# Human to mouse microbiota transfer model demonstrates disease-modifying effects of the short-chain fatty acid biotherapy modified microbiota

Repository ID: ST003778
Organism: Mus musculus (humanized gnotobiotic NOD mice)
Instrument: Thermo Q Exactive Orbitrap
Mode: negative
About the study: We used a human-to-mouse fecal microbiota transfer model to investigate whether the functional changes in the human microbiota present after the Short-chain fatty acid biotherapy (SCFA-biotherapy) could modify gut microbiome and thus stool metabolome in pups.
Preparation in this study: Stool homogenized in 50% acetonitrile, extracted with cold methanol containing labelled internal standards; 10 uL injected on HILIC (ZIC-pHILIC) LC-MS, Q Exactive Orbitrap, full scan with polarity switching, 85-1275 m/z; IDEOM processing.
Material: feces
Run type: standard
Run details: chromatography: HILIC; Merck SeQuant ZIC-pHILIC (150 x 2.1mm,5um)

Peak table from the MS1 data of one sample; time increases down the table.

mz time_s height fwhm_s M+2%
512.782 1255 5.7e4 45 -
433.828 1255 4.4e4 38 -
588.726 1255 3.0e4 7 -
633.722 1256 4.2e4 32 -
274.883 1256 4.1e4 37 -
554.767 1256 3.8e4 17 -
612.730 1256 3.5e4 43 -
476.787 1257 5.3e4 73 -
728.686 1257 3.6e4 13 -
636.732 1258 5.6e4 7 -
368.851 1258 3.0e4 26 -
710.701 1258 3.0e4 7 -
426.814 1259 7.5e4 90 -
586.754 1259 3.1e4 20 -
403.850 1259 3.1e4 11 -
406.817 1260 6.6e4 84 -
333.881 1260 4.5e4 21 -
401.838 1260 3.8e4 99 -
253.888 1261 1.3e5 165 -
399.829 1261 6.2e4 69 -
282.897 1261 3.0e4 18 -
277.895 1261 3.0e4 19 -
562.755 1262 3.7e4 106 -
424.801 1263 6.5e4 197 -
611.730 1263 3.4e4 21 -
444.798 1264 7.9e4 308 -
504.793 1264 4.2e4 41 -
318.879 1264 3.5e4 67 -
464.792 1264 3.2e4 8 -
303.861 1265 9.9e4 99 -
526.756 1265 3.3e4 11 -
90.961 1267 4.0e4 28 -
440.818 1267 3.7e4 49 -
570.743 1267 3.4e4 22 -
615.736 1267 3.3e4 29 -
100.973 1267 3.0e4 6 -
548.750 1268 3.9e4 57 -
498.777 1269 3.8e4 60 -
257.894 1269 3.6e4 171 -
220.902 1270 9.8e4 141 -
321.847 1270 3.9e4 46 -
270.875 1271 8.6e4 56 -
522.779 1271 4.7e4 24 -
471.808 1271 4.0e4 15 -
487.782 1272 5.2e4 102 -
395.821 1272 4.0e4 19 -
622.725 1272 4.4e4 14 -
295.875 1272 4.4e4 87 -
414.846 1272 4.1e4 48 -
624.733 1272 3.6e4 14 -
604.741 1272 3.3e4 22 -
483.801 1273 4.5e4 17 -
612.728 1273 4.5e4 50 -
341.844 1274 4.0e4 25 -
245.901 1275 4.3e4 82 -
467.787 1276 4.2e4 22 -
633.720 1276 3.2e4 5 -
726.682 1276 3.1e4 7 -
518.771 1276 3.0e4 7 -
456.791 1279 5.5e4 48 -
320.849 1280 5.1e4 71 -
364.829 1280 3.9e4 9 -
630.714 1280 3.5e4 11 -
292.856 1281 7.6e4 96 -
403.850 1281 3.5e4 16 -
558.751 1281 3.1e4 14 -
157.087 1281 3.1e4 10 -
358.829 1282 7.5e4 70 -
353.835 1282 7.4e4 90 -
636.730 1282 4.3e4 21 -
551.758 1282 3.8e4 79 -
418.825 1282 3.4e4 22 -
620.719 1282 3.3e4 6 -
234.892 1282 3.0e4 9 -
509.773 1283 4.5e4 104 -
394.824 1283 4.2e4 99 -
540.763 1283 4.2e4 38 -
672.700 1283 3.1e4 17 -
90.963 1283 3.0e4 27 -
419.825 1284 6.5e4 35 -
477.784 1284 4.5e4 80 -
603.741 1284 3.8e4 21 -
469.798 1285 6.1e4 112 -
580.740 1285 4.8e4 17 -
579.739 1285 3.0e4 8 -
403.808 1286 4.2e4 79 -
614.739 1286 4.1e4 73 -
500.785 1286 3.6e4 39 -
386.837 1286 3.6e4 28 -
604.739 1286 3.0e4 12 -
404.807 1287 5.2e4 96 -
428.827 1288 1.3e5 429 -
250.880 1288 6.8e4 105 -
427.810 1288 6.7e4 119 -
290.870 1288 3.7e4 10 -
407.816 1288 3.4e4 42 -
293.865 1289 8.9e4 101 -
378.830 1289 5.3e4 130 -
594.744 1289 4.8e4 71 -
401.838 1289 3.7e4 30 -
